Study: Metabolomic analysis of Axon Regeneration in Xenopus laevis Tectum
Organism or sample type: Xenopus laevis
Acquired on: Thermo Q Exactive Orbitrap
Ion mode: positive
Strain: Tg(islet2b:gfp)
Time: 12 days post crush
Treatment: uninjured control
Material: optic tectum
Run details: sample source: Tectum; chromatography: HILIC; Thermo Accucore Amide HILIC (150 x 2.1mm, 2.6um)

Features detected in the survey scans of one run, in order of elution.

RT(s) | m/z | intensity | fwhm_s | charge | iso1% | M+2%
5 | 360.3618 | 1.2e6 | 4 | 1 | 25 | 3
5 | 305.3027 | 1.1e6 | 4 | 1 | 11 | -
5 | 305.1566 | 1.1e6 | 4 | 1 | 11 | -
5 | 103.0952 | 1.0e6 | 4 | - | - | -
5 | 263.0885 | 9.4e5 | 4 | 1 | 19 | -
5 | 139.1229 | 9.2e5 | 4 | 1 | 7 | -
5 | 116.1072 | 9.2e5 | 4 | - | - | -
5 | 132.1019 | 8.5e5 | 4 | - | - | -
5 | 144.9821 | 8.3e5 | 4 | - | - | -
5 | 233.2009 | 8.0e5 | 4 | 1 | 16 | -
5 | 353.1447 | 8.0e5 | 4 | 1 | 28 | -
5 | 318.2917 | 7.8e5 | 4 | 1 | 22 | 31
5 | 261.1305 | 7.4e5 | 4 | - | - | -
5 | 365.1567 | 7.3e5 | 4 | 1 | 12 | -
5 | 349.1827 | 7.1e5 | 4 | 1 | 16 | -
5 | 203.1752 | 6.8e5 | 4 | 1 | 8 | -
5 | 409.1828 | 6.6e5 | 4 | 1 | 16 | -
5 | 453.2090 | 6.0e5 | 4 | 1 | 16 | -
5 | 111.0919 | 5.6e5 | 4 | - | - | -
5 | 125.1074 | 5.4e5 | 4 | 1 | 9 | -
5 | 346.3099 | 5.3e5 | 4 | 1 | 23 | -
5 | 273.1668 | 5.2e5 | 4 | 1 | 13 | -
5 | 393.2087 | 5.2e5 | 4 | 1 | 15 | -
5 | 342.3363 | 4.9e5 | 4 | 1 | 22 | -
5 | 497.2352 | 4.7e5 | 4 | - | - | -
5 | 597.3393 | 4.7e5 | 4 | 1 | 34 | -
5 | 217.1044 | 4.4e5 | 4 | - | - | -
5 | 100.1125 | 4.4e5 | 4 | - | - | -
5 | 155.1444 | 4.3e5 | 4 | - | - | -
5 | 321.1306 | 4.2e5 | 4 | - | - | -
5 | 631.3004 | 4.1e5 | 4 | 1 | 32 | 39
5 | 641.3654 | 4.0e5 | 4 | 1 | 27 | -
5 | 105.1044 | 3.9e5 | 4 | - | - | -
5 | 277.1137 | 3.7e5 | 4 | 1 | 23 | -
5 | 553.3129 | 3.7e5 | 4 | - | - | -
5 | 437.2350 | 3.7e5 | 4 | 1 | 17 | -
5 | 228.2683 | 3.7e5 | 4 | 1 | 14 | -
5 | 587.2740 | 3.6e5 | 4 | 1 | 30 | 42
5 | 675.3263 | 3.6e5 | 4 | 1 | 34 | 34
5 | 147.1208 | 3.4e5 | 5 | - | - | -
